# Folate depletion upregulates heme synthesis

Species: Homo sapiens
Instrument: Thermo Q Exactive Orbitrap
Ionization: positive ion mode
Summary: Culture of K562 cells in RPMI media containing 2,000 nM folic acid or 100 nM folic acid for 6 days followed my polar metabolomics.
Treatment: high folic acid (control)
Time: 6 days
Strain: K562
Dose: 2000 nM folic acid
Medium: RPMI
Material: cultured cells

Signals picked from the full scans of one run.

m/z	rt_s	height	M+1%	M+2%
328.067	399	3.2e5	-	-
288.071	399	3.2e5	-	-
422.130	399	3.1e5	-	-
359.108	399	2.9e5	-	-
119.082	399	2.9e5	-	-
298.056	399	2.9e5	-	-
142.050	399	2.9e5	-	-
138.076	399	2.9e5	-	-
292.066	399	2.5e5	-	-
320.098	399	2.4e5	-	-
216.098	399	2.4e5	-	-
246.061	399	2.4e5	-	-
404.083	399	2.3e5	-	-
166.098	399	2.2e5	-	-
168.029	399	2.2e5	-	-
304.103	399	2.2e5	-	-
274.055	399	2.2e5	-	-
232.108	399	2.2e5	-	-
270.061	399	2.1e5	-	-
390.104	399	2.1e5	-	-
360.093	399	2.1e5	-	-
327.167	399	2.0e5	-	-
111.008	399	2.0e5	-	-
364.088	399	2.0e5	-	-
86.060	399	2.0e5	-	-
446.092	399	2.0e5	-	-
366.103	399	1.9e5	-	-
174.040	399	1.9e5	-	-
243.061	399	1.9e5	-	-
300.071	399	1.9e5	-	-
316.066	399	1.8e5	-	-
261.072	399	1.8e5	-	-
280.103	399	1.7e5	-	-
313.066	399	1.7e5	-	-
313.103	399	1.6e5	-	-
364.124	399	1.6e5	-	-
582.131	399	1.6e5	-	-
344.097	399	1.6e5	-	-
348.093	399	1.6e5	-	-
304.066	399	1.5e5	-	-
240.051	399	1.5e5	-	-
359.072	399	1.5e5	-	-
247.129	399	1.5e5	-	-
159.029	399	1.4e5	-	-
193.061	399	1.4e5	-	-
156.066	399	1.3e5	-	-
374.072	401	1.5e6	-	-
357.045	401	1.3e6	12	-
402.104	401	1.2e6	-	-
186.040	401	1.2e6	-	-
139.050	401	1.0e6	-	-
143.034	401	8.0e5	-	-
171.029	401	7.6e5	-	-
356.061	401	7.5e5	18	-
289.103	401	7.4e5	-	-
299.088	401	6.5e5	-	-
417.067	401	6.0e5	-	-
401.120	401	4.5e5	-	-
134.081	401	4.3e5	-	-
193.022	401	4.0e5	-	-
206.066	401	3.9e5	-	-
462.125	401	3.7e5	-	-
373.088	401	3.6e5	-	-
476.104	401	3.3e5	-	-
219.061	401	2.6e5	-	-
434.093	401	2.6e5	-	-
462.089	401	2.6e5	-	-
311.051	401	2.5e5	-	-
345.046	401	2.5e5	-	-
297.072	401	2.1e5	-	-
137.071	401	2.1e5	-	-
424.109	401	2.1e5	-	-
439.049	401	1.8e5	-	-
420.115	401	1.8e5	-	-
147.077	401	1.8e5	-	-
226.986	401	1.8e5	-	-
187.024	401	1.6e5	-	-
221.077	401	1.6e5	-	-
341.182	401	1.6e5	-	-
221.113	401	1.6e5	-	-
113.023	401	1.4e5	-	-
249.006	401	1.4e5	-	-
158.045	403	1.3e6	-	-
379.028	403	4.9e5	-	-
415.018	403	4.9e5	-	-
378.043	403	4.8e5	-	-
338.051	403	4.4e5	-	-
268.013	403	3.7e5	-	-
249.108	403	3.4e5	-	-
202.035	403	3.3e5	-	-
115.123	403	2.9e5	-	-
261.091	403	2.8e5	-	-
255.061	403	2.7e5	-	-
139.003	403	2.6e5	-	-
282.082	403	2.6e5	-	-
362.072	403	2.6e5	-	-
209.045	403	1.9e5	-	-
312.071	403	1.5e5	-	-
244.043	403	1.5e5	-	-
250.002	403	1.4e5	-	-
